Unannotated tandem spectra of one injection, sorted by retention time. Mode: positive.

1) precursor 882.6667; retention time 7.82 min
95.086 (284);
133.084 (284);
139.074 (295);
149.057 (318);
173.151 (272);
341.228 (306);
388.144 (284);
423.391 (306);
524.327 (295);
597.476 (272);
878.678 (999);
879.664 (397);
880.670 (306);
881.131 (284)

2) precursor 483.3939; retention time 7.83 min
125.092 (347);
141.115 (799);
171.102 (851);
172.101 (536);
189.114 (368);
227.126 (999);
228.128 (662);
239.237 (589);
435.375 (389);
445.365 (357);
446.375 (347);
480.326 (379);
481.353 (883);
481.388 (652)

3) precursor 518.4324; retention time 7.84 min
97.102 (117);
117.067 (62);
125.099 (69);
227.128 (807);
228.132 (131);
229.132 (97);
245.138 (460);
313.274 (437);
314.279 (108);
481.349 (134);
483.369 (999);
484.374 (302);
485.375 (142);
515.356 (60)

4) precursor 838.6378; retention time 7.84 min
212.056 (191);
298.757 (177);
309.222 (191);
337.102 (237);
339.104 (177);
378.347 (164);
493.354 (177);
523.362 (999);
524.366 (434);
591.978 (164);
832.150 (164);
834.639 (875);
835.644 (717);
836.643 (342)

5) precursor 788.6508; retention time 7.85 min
133.087 (332);
134.093 (82);
177.115 (103);
221.139 (130);
225.256 (78);
265.165 (99);
269.290 (109);
313.310 (216);
357.339 (130);
365.135 (147);
397.241 (88);
445.396 (84);
771.584 (999);
772.583 (403)

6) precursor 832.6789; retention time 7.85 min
117.092 (255);
188.098 (189);
219.120 (189);
299.734 (170);
309.195 (170);
313.307 (340);
365.133 (216);
397.240 (183);
413.301 (170);
442.272 (170);
595.479 (183);
815.609 (999);
816.613 (340);
817.616 (202)

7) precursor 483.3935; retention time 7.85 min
133.102 (355);
171.102 (973);
189.110 (999);
205.116 (302);
227.124 (605);
239.144 (395);
239.234 (368);
309.226 (302);
357.767 (342);
435.360 (513);
436.374 (460);
480.382 (526);
480.412 (434);
481.361 (855)

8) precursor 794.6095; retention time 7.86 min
133.087 (192);
165.128 (169);
200.127 (169);
271.154 (169);
381.319 (184);
521.341 (177);
643.477 (177);
773.592 (169);
774.589 (354);
790.610 (999);
791.624 (891);
792.547 (284);
792.620 (277);
792.915 (169)

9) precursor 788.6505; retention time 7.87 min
125.128 (108);
133.086 (168);
161.118 (116);
177.112 (240);
221.140 (309);
269.284 (99);
283.174 (102);
313.309 (218);
353.221 (99);
357.338 (105);
547.330 (193);
771.583 (999);
772.590 (601);
773.590 (185)

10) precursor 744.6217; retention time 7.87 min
133.085 (156);
161.111 (109);
177.113 (192);
214.152 (144);
221.138 (159);
284.183 (139);
309.187 (189);
313.308 (186);
337.102 (141);
357.331 (171);
397.247 (133);
727.560 (999);
728.561 (507);
729.564 (115)

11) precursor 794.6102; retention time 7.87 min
173.161 (310);
201.053 (394);
243.934 (324);
285.290 (366);
313.281 (366);
337.110 (661);
365.135 (633);
385.223 (310);
450.375 (366);
629.972 (338);
683.413 (338);
790.617 (886);
791.617 (999);
792.530 (506)

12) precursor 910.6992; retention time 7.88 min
175.108 (400);
214.134 (450);
271.160 (416);
301.099 (450);
365.131 (433);
407.322 (433);
495.352 (517);
738.504 (450);
749.540 (433);
761.366 (433);
889.686 (550);
906.697 (999);
907.699 (883);
908.566 (416)

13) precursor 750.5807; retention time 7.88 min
249.056 (176);
295.187 (176);
298.744 (360);
337.108 (360);
383.010 (206);
388.786 (184);
475.352 (257);
713.418 (206);
729.554 (272);
746.588 (926);
747.521 (184);
747.591 (999);
748.262 (191);
748.594 (316)

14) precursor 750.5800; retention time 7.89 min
173.148 (171);
269.716 (165);
298.738 (160);
337.107 (200);
338.100 (205);
498.828 (171);
507.284 (148);
729.563 (194);
730.563 (188);
736.242 (148);
743.041 (268);
746.586 (759);
747.596 (999);
748.601 (320)

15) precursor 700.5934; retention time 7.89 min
133.086 (173);
163.074 (199);
177.112 (203);
219.126 (104);
265.161 (81);
309.190 (116);
310.198 (83);
313.310 (114);
357.339 (128);
358.334 (96);
459.287 (104);
683.529 (999);
684.535 (338);
685.538 (134)

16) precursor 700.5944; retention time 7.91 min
133.086 (196);
177.112 (132);
221.138 (98);
225.258 (49);
265.164 (46);
266.173 (35);
313.311 (122);
314.311 (43);
353.217 (76);
357.338 (82);
459.281 (96);
683.532 (999);
684.535 (367);
685.533 (85)

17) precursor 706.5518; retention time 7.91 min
199.096 (30);
239.141 (31);
337.107 (40);
353.209 (40);
365.136 (999);
366.140 (237);
367.134 (68);
395.254 (32);
685.539 (41);
686.534 (46);
702.563 (139);
703.573 (147);
704.549 (39);
704.566 (35)

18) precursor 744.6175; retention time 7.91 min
118.093 (308);
121.067 (321);
173.154 (308);
177.112 (444);
179.135 (333);
206.137 (345);
223.136 (333);
337.106 (863);
358.339 (407);
389.292 (358);
727.552 (999);
728.562 (506);
729.559 (506);
742.505 (308)

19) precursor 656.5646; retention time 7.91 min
133.087 (162);
177.112 (193);
221.138 (153);
265.172 (107);
313.313 (136);
357.334 (156);
358.337 (77);
415.251 (160);
493.350 (74);
507.421 (107);
639.504 (999);
640.506 (258);
641.511 (109);
653.423 (116)

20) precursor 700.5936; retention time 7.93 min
117.093 (85);
133.086 (144);
177.112 (98);
239.148 (112);
309.191 (114);
313.307 (102);
337.105 (92);
343.147 (77);
357.333 (159);
459.273 (118);
683.529 (999);
684.538 (368);
685.531 (85);
698.512 (85)

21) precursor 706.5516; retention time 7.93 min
106.039 (33);
128.153 (31);
177.095 (34);
184.078 (34);
204.158 (39);
266.041 (33);
317.212 (33);
365.137 (999);
366.141 (322);
367.143 (51);
427.369 (33);
453.346 (31);
702.551 (42);
703.565 (39)

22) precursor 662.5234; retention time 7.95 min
134.091 (666);
135.096 (444);
145.122 (444);
173.083 (412);
227.205 (539);
257.153 (428);
337.106 (428);
365.147 (555);
382.127 (428);
631.445 (428);
642.523 (492);
658.539 (555);
659.530 (999);
660.545 (634)

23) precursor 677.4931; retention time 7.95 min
111.046 (45);
149.065 (53);
297.206 (47);
301.178 (47);
315.120 (47);
337.104 (764);
338.110 (95);
338.160 (51);
361.318 (53);
365.137 (999);
366.143 (401);
367.147 (93);
637.484 (47);
675.948 (47)

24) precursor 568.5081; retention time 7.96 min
117.093 (31);
133.086 (99);
177.113 (108);
221.138 (45);
265.165 (31);
313.309 (172);
314.308 (28);
327.201 (238);
328.205 (47);
357.336 (78);
358.338 (39);
551.452 (999);
552.454 (334);
553.454 (102)

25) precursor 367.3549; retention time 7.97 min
105.068 (25);
107.086 (31);
117.070 (29);
128.061 (24);
129.071 (31);
131.084 (42);
133.101 (27);
145.102 (26);
159.116 (25);
161.132 (28);
199.147 (29);
215.175 (23);
259.241 (25);
365.136 (999)

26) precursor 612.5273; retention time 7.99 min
131.089 (76);
133.086 (113);
142.172 (76);
177.114 (134);
269.284 (92);
283.178 (76);
313.311 (217);
357.337 (260);
371.234 (110);
551.447 (128);
595.478 (999);
596.480 (437);
597.485 (348);
610.444 (82)

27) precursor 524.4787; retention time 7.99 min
133.085 (101);
177.112 (72);
221.140 (36);
265.163 (37);
283.176 (198);
284.179 (27);
313.312 (125);
314.311 (25);
357.338 (51);
401.366 (25);
419.371 (25);
507.426 (999);
508.430 (370);
509.428 (79)

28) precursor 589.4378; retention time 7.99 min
150.135 (843);
201.163 (718);
267.184 (624);
285.250 (686);
343.254 (686);
365.206 (624);
437.814 (749);
448.920 (656);
510.215 (656);
513.242 (749);
564.995 (656);
587.073 (999);
587.405 (999);
587.444 (843)

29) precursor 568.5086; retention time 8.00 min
133.086 (188);
177.113 (106);
221.138 (101);
225.259 (71);
239.154 (41);
283.178 (34);
313.309 (154);
314.314 (34);
327.201 (245);
357.336 (96);
463.404 (41);
551.451 (999);
552.455 (345);
553.461 (70)

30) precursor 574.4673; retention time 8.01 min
122.106 (452);
132.099 (396);
159.113 (415);
173.098 (471);
254.967 (396);
261.113 (584);
265.199 (452);
290.167 (490);
309.281 (396);
337.108 (754);
365.137 (999);
427.307 (396);
476.355 (415);
554.477 (434)

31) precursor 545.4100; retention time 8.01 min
119.087 (766);
153.023 (932);
153.097 (666);
191.145 (733);
215.165 (799);
220.217 (866);
289.273 (699);
295.224 (832);
314.281 (699);
366.278 (733);
374.724 (999);
449.389 (832);
466.408 (799);
511.410 (799)

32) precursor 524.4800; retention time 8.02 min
133.086 (168);
177.112 (84);
221.138 (29);
225.256 (17);
265.165 (27);
269.283 (23);
283.176 (202);
284.178 (29);
313.309 (95);
314.314 (29);
357.336 (36);
507.426 (999);
508.429 (344);
509.432 (51)

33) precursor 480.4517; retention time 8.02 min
133.086 (144);
141.165 (19);
177.112 (61);
221.137 (25);
225.258 (20);
239.149 (250);
240.151 (16);
269.285 (13);
313.309 (53);
314.316 (15);
357.335 (40);
463.400 (999);
464.402 (219);
465.406 (52)

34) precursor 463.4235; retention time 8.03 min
125.134 (86);
127.151 (106);
133.085 (853);
134.089 (98);
151.096 (189);
155.181 (156);
177.110 (279);
195.121 (128);
221.137 (126);
239.149 (999);
313.313 (229);
357.336 (91);
383.314 (91);
419.368 (154)

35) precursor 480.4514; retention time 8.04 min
133.086 (168);
177.112 (72);
195.123 (23);
221.139 (24);
225.259 (20);
239.149 (324);
240.153 (23);
269.284 (19);
313.309 (62);
357.335 (40);
419.374 (21);
463.400 (999);
464.402 (275);
465.404 (49)

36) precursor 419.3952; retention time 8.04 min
117.091 (75);
127.147 (70);
133.086 (496);
151.094 (89);
155.180 (132);
169.197 (75);
177.111 (217);
195.122 (999);
196.123 (151);
225.261 (121);
239.209 (57);
313.307 (62);
331.213 (57);
337.124 (75)

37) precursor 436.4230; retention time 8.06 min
107.071 (13);
133.086 (108);
141.164 (19);
151.096 (34);
177.113 (76);
195.124 (409);
196.126 (32);
225.258 (13);
313.309 (25);
357.335 (17);
375.343 (13);
419.373 (999);
420.376 (245);
421.380 (48)

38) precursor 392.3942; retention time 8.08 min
127.147 (53);
133.085 (287);
134.089 (40);
135.101 (53);
141.164 (49);
145.101 (34);
151.097 (981);
152.100 (53);
211.141 (36);
225.256 (53);
269.277 (48);
313.310 (86);
375.346 (999);
376.347 (237)

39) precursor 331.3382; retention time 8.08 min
105.033 (302);
106.038 (61);
107.067 (152);
127.145 (58);
149.060 (999);
150.064 (127);
151.113 (64);
155.180 (66);
247.114 (69);
269.190 (55);
275.212 (55);
296.209 (55);
314.323 (55)

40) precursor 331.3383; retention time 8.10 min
105.032 (246);
106.037 (52);
107.071 (67);
149.060 (999);
150.061 (139);
167.075 (52);
251.163 (60);
316.123 (55)

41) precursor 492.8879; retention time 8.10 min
115.110 (215);
173.154 (402);
175.132 (265);
212.183 (211);
214.151 (301);
243.175 (191);
289.237 (226);
481.869 (999);
482.371 (316);
482.872 (207);
484.347 (905);
484.849 (815);
485.355 (246);
490.883 (219)

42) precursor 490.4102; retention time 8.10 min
115.113 (200);
173.153 (570);
214.156 (221);
231.198 (200);
233.171 (258);
269.720 (350);
272.195 (216);
298.743 (254);
330.233 (183);
481.872 (999);
482.370 (429);
482.871 (354);
484.348 (624);
484.847 (383)

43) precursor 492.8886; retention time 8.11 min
115.112 (289);
173.153 (511);
214.157 (175);
231.196 (180);
243.175 (256);
269.716 (156);
272.199 (220);
481.870 (639);
482.372 (305);
484.349 (999);
484.853 (824);
485.354 (268);
490.386 (298);
490.888 (350)

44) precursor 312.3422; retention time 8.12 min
105.032 (742);
118.084 (271);
121.069 (300);
149.058 (999);
149.099 (300);
185.882 (271);
210.992 (328);
260.044 (271);
266.840 (271);
279.706 (414);
310.302 (385)

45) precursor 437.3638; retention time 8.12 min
122.102 (756);
123.119 (567);
135.080 (648);
141.114 (675);
141.164 (675);
173.130 (945);
185.135 (702);
195.125 (594);
226.127 (621);
239.147 (999);
264.943 (675);
278.199 (756);
284.294 (702);
419.377 (729)

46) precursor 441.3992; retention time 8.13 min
107.085 (420);
109.101 (485);
121.069 (271);
123.119 (411);
131.085 (299);
133.101 (476);
135.119 (420);
147.116 (476);
149.096 (999);
149.132 (383);
159.115 (289);
173.130 (495);
325.290 (271);
423.313 (280)

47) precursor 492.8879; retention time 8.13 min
111.044 (268);
115.112 (280);
173.153 (785);
214.154 (422);
231.198 (363);
298.743 (244);
449.384 (297);
481.864 (898);
482.370 (345);
482.873 (327);
484.351 (999);
485.343 (327);
485.848 (274);
490.383 (250)

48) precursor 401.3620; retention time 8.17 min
109.100 (442);
123.117 (393);
145.098 (393);
177.124 (393);
182.104 (409);
211.142 (409);
231.175 (442);
247.183 (426);
291.267 (999);
292.270 (426);
305.225 (393);
367.200 (426);
383.328 (868);
399.311 (917)

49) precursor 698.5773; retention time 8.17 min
117.095 (104);
278.185 (96);
291.214 (112);
295.238 (100);
311.295 (999);
312.297 (244);
343.154 (112);
415.257 (112);
498.197 (108);
505.318 (116);
651.400 (108);
681.517 (312);
682.513 (140);
688.474 (96)

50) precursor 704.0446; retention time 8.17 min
133.085 (61);
163.076 (47);
243.105 (41);
337.105 (44);
343.147 (41);
344.165 (35);
360.184 (45);
365.136 (999);
366.145 (123);
545.389 (32);
611.988 (36);
701.429 (44);
701.472 (33);
701.532 (56)

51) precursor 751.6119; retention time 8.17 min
115.111 (747);
173.154 (999);
175.129 (317);
237.190 (233);
337.107 (420);
393.360 (271);
436.301 (308);
480.273 (252);
743.565 (233);
747.462 (289);
748.463 (252);
748.506 (233);
748.562 (289);
749.495 (271)

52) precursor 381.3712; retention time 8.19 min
105.071 (474);
111.119 (463);
145.101 (597);
157.100 (463);
159.116 (350);
173.130 (999);
187.146 (433);
213.169 (329);
215.183 (391);
227.176 (402);
233.232 (536);
255.211 (402);
273.263 (577);
315.312 (381)

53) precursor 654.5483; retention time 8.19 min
112.098 (102);
182.117 (113);
311.294 (999);
312.296 (291);
337.104 (846);
338.106 (323);
339.118 (149);
345.132 (94);
633.399 (127);
637.485 (207);
638.483 (124);
639.071 (105);
651.438 (214);
652.455 (164)

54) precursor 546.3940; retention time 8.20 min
131.073 (64);
133.083 (71);
177.120 (100);
230.073 (74);
239.932 (84);
241.119 (103);
273.148 (71);
293.277 (71);
365.315 (71);
449.384 (999);
450.388 (299);
451.381 (90);
466.411 (212);
467.413 (87)

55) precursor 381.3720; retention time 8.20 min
105.068 (635);
109.102 (270);
117.072 (282);
121.097 (282);
123.117 (353);
138.093 (341);
145.100 (999);
159.115 (364);
173.137 (270);
185.133 (400);
199.146 (482);
241.194 (376);
363.331 (341);
365.343 (294)

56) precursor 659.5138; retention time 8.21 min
117.088 (552);
133.087 (999);
146.091 (433);
166.087 (447);
181.128 (433);
217.124 (433);
309.280 (850);
313.280 (418);
468.376 (418);
573.317 (492);
650.968 (746);
651.470 (567);
653.941 (492);
657.476 (418)

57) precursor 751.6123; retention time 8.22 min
115.113 (477);
117.092 (250);
133.089 (198);
159.135 (198);
173.154 (426);
337.104 (411);
365.140 (235);
429.292 (206);
483.372 (264);
732.552 (309);
735.515 (228);
747.436 (228);
749.417 (668);
749.485 (999)

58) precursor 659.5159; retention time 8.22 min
111.969 (490);
113.134 (529);
149.103 (509);
221.141 (509);
309.284 (940);
315.282 (490);
328.264 (470);
365.122 (490);
467.362 (627);
621.145 (490);
629.318 (509);
656.488 (646);
657.481 (999);
657.630 (646)

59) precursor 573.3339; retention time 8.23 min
142.941 (372);
143.937 (255);
157.130 (287);
177.121 (276);
215.142 (287);
217.068 (298);
243.130 (298);
265.179 (234);
403.279 (245);
405.296 (340);
469.346 (691);
494.439 (361);
559.484 (245);
571.421 (999)

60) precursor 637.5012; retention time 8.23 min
133.085 (910);
169.122 (446);
178.113 (446);
259.165 (446);
289.256 (464);
324.145 (464);
337.097 (874);
559.417 (678);
628.951 (999);
629.950 (553);
631.424 (464);
633.940 (464);
635.297 (500);
635.456 (767)

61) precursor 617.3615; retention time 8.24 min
133.088 (659);
142.942 (393);
199.128 (584);
221.134 (467);
281.251 (446);
498.386 (361);
513.383 (467);
606.946 (478);
607.448 (956);
607.948 (606);
609.418 (436);
609.926 (595);
615.415 (457);
615.457 (999)

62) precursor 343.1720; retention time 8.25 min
105.033 (423);
106.039 (181);
127.086 (89);
155.103 (68);
163.076 (999);
164.079 (242);
213.164 (78);
233.117 (89);
319.064 (82);
326.207 (75);
341.283 (50)

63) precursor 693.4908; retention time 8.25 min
117.093 (536);
126.104 (463);
175.124 (481);
192.070 (444);
398.228 (573);
415.230 (573);
417.235 (500);
486.375 (463);
495.777 (463);
641.437 (481);
654.474 (703);
655.475 (536);
691.450 (999);
691.525 (463)

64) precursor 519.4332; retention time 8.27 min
115.111 (173);
173.153 (230);
214.154 (151);
231.203 (204);
243.175 (143);
308.257 (113);
311.298 (328);
510.892 (999);
511.390 (577);
511.891 (132);
513.371 (385);
513.868 (317);
514.373 (181);
516.399 (260)

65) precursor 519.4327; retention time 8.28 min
115.112 (239);
117.092 (159);
173.154 (463);
241.198 (131);
243.176 (154);
269.718 (133);
272.195 (186);
327.764 (108);
356.783 (131);
510.892 (999);
511.392 (808);
511.895 (136);
513.369 (367);
513.868 (330)

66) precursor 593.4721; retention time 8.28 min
133.085 (102);
177.115 (90);
399.276 (73);
510.436 (237);
511.441 (102);
512.445 (73);
515.390 (999);
516.395 (116);
584.928 (125);
585.430 (109);
585.939 (83);
587.885 (69);
590.413 (69);
591.454 (80)

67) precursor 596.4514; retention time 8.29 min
95.087 (89);
163.146 (82);
195.129 (92);
233.186 (82);
377.215 (92);
515.391 (999);
516.393 (453);
517.392 (98);
584.936 (86);
585.428 (114);
593.442 (441);
593.942 (380);
594.441 (235);
594.932 (98)

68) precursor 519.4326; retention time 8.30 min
115.111 (118);
117.091 (106);
173.154 (274);
231.194 (136);
243.176 (98);
269.719 (115);
301.218 (67);
328.264 (53);
510.891 (999);
511.391 (575);
511.895 (87);
513.367 (326);
513.873 (159);
514.362 (55)

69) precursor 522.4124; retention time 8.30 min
173.153 (604);
214.157 (254);
231.196 (191);
233.174 (302);
243.177 (329);
298.744 (196);
510.893 (962);
511.392 (864);
511.896 (490);
513.368 (999);
513.870 (496);
519.405 (392);
519.905 (530);
520.402 (503)

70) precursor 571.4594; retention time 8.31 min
117.087 (204);
124.082 (363);
133.087 (219);
159.100 (204);
175.102 (204);
211.136 (318);
493.405 (447);
539.486 (212);
550.999 (197);
562.913 (295);
563.412 (999);
563.921 (250);
565.393 (272);
569.442 (227)

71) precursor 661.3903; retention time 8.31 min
101.062 (271);
123.086 (344);
134.104 (185);
142.936 (212);
215.142 (185);
239.088 (225);
243.122 (218);
287.147 (337);
455.342 (192);
541.404 (999);
542.412 (397);
581.399 (198);
616.101 (192);
659.509 (198)

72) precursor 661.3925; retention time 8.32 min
142.939 (265);
185.129 (318);
227.130 (280);
239.088 (537);
283.115 (250);
337.098 (363);
361.270 (363);
369.230 (310);
387.235 (590);
456.379 (303);
497.382 (242);
541.407 (999);
557.399 (280);
625.459 (636)

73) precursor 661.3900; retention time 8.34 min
227.128 (489);
309.280 (225);
313.276 (225);
369.227 (689);
370.225 (387);
387.239 (999);
388.240 (217);
455.371 (510);
483.364 (536);
541.406 (306);
542.407 (387);
625.469 (906);
626.471 (383);
658.459 (255)

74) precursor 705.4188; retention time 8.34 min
163.078 (130);
186.123 (39);
195.062 (59);
221.082 (53);
283.112 (53);
361.267 (41);
365.137 (999);
366.140 (197);
537.393 (44);
585.431 (287);
586.432 (149);
587.435 (41);
702.530 (59);
703.477 (40)

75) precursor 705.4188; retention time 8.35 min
163.073 (73);
195.060 (51);
265.100 (66);
283.120 (51);
365.136 (999);
366.139 (215);
367.135 (45);
541.406 (41);
585.438 (465);
586.434 (133);
587.440 (96);
605.438 (58);
626.438 (49);
703.493 (62)

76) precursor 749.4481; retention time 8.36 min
173.154 (483);
185.133 (236);
233.172 (252);
239.092 (236);
243.175 (365);
298.735 (317);
299.240 (231);
308.240 (236);
493.366 (236);
629.457 (999);
630.462 (258);
648.474 (414);
662.356 (199);
744.066 (204)

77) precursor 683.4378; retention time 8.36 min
109.099 (94);
315.300 (94);
337.105 (293);
338.109 (218);
339.292 (98);
365.134 (364);
366.146 (210);
367.142 (131);
439.362 (105);
531.292 (105);
600.490 (105);
603.444 (999);
604.444 (575);
605.453 (105)

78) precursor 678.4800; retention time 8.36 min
193.126 (57);
265.163 (59);
337.104 (753);
338.108 (128);
341.254 (78);
361.194 (82);
365.136 (999);
366.140 (344);
379.241 (75);
581.457 (169);
598.487 (392);
599.495 (171);
603.448 (68);
674.532 (78)

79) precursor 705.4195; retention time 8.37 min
107.009 (43);
142.941 (43);
163.075 (89);
221.076 (38);
227.133 (44);
243.121 (40);
313.273 (47);
365.135 (999);
366.138 (259);
367.143 (60);
541.404 (49);
585.432 (358);
586.442 (63);
603.436 (42)

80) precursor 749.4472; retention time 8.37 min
173.153 (522);
175.131 (163);
231.195 (213);
233.176 (218);
265.104 (213);
269.722 (377);
327.760 (250);
337.101 (227);
385.806 (195);
585.440 (204);
629.461 (999);
630.464 (491);
648.471 (409);
670.526 (186)

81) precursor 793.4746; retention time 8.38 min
243.114 (178);
263.266 (122);
309.274 (155);
331.170 (277);
365.134 (291);
493.350 (150);
673.486 (999);
674.491 (159);
675.496 (155);
691.488 (145);
692.489 (188);
693.504 (202);
790.550 (145);
791.588 (159)

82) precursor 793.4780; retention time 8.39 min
139.074 (201);
167.144 (201);
284.216 (201);
337.109 (358);
449.333 (194);
585.461 (194);
673.480 (999);
674.491 (596);
692.501 (611);
693.512 (432);
713.556 (239);
782.561 (194);
790.512 (231);
791.567 (350)

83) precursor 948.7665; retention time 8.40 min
117.088 (702);
121.061 (648);
227.199 (702);
234.177 (594);
272.202 (621);
309.194 (621);
422.095 (621);
559.385 (621);
575.421 (648);
733.503 (648);
847.320 (621);
931.710 (999);
937.036 (594);
946.692 (837)

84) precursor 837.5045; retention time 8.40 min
241.193 (247);
339.189 (237);
480.360 (228);
483.364 (237);
518.140 (237);
629.463 (228);
648.394 (237);
717.513 (999);
718.511 (515);
735.518 (257);
736.522 (771);
737.534 (544);
749.423 (247);
834.515 (267)

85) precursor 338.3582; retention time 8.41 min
125.133 (543);
128.106 (271);
129.112 (284);
139.112 (284);
143.091 (271);
152.141 (284);
170.156 (284);
177.174 (296);
205.193 (308);
215.072 (308);
233.223 (321);
303.307 (382);
321.317 (999);
325.141 (321)

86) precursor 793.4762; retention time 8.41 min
145.097 (247);
291.204 (238);
339.225 (247);
340.119 (220);
365.134 (220);
366.134 (284);
367.214 (275);
379.287 (229);
673.485 (999);
674.492 (467);
689.481 (266);
692.500 (367);
693.506 (312);
791.674 (302)

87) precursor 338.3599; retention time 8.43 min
111.117 (586);
135.115 (330);
151.143 (231);
156.141 (372);
167.141 (256);
170.157 (330);
184.166 (289);
212.198 (223);
254.248 (305);
261.254 (330);
283.275 (248);
303.306 (999);
321.316 (958);
322.318 (264)

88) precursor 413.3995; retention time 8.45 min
119.088 (512);
131.084 (487);
159.117 (314);
161.130 (269);
173.133 (365);
177.128 (295);
213.161 (243);
233.189 (275);
241.195 (243);
301.141 (237);
353.319 (512);
395.367 (999);
396.372 (423);
411.362 (589)

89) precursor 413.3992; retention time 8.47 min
91.054 (137);
105.070 (195);
107.087 (118);
119.088 (123);
133.103 (139);
145.102 (324);
159.118 (289);
161.134 (279);
177.128 (145);
215.139 (150);
301.142 (129);
395.367 (999);
396.370 (241);
411.359 (201)

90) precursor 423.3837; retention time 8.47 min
105.071 (260);
107.085 (202);
119.085 (180);
121.101 (260);
123.115 (165);
133.100 (226);
149.136 (195);
159.117 (220);
201.163 (192);
217.194 (306);
219.170 (174);
327.268 (999);
328.272 (290);
339.268 (507)

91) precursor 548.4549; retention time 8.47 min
115.111 (198);
117.093 (111);
173.152 (255);
231.195 (107);
233.173 (126);
243.172 (114);
269.716 (82);
272.198 (121);
328.263 (86);
539.912 (999);
540.414 (465);
540.911 (196);
542.389 (171);
542.893 (247)

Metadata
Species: Homo sapiens
Instrument: maXis
Sample: material: skin swab
Title: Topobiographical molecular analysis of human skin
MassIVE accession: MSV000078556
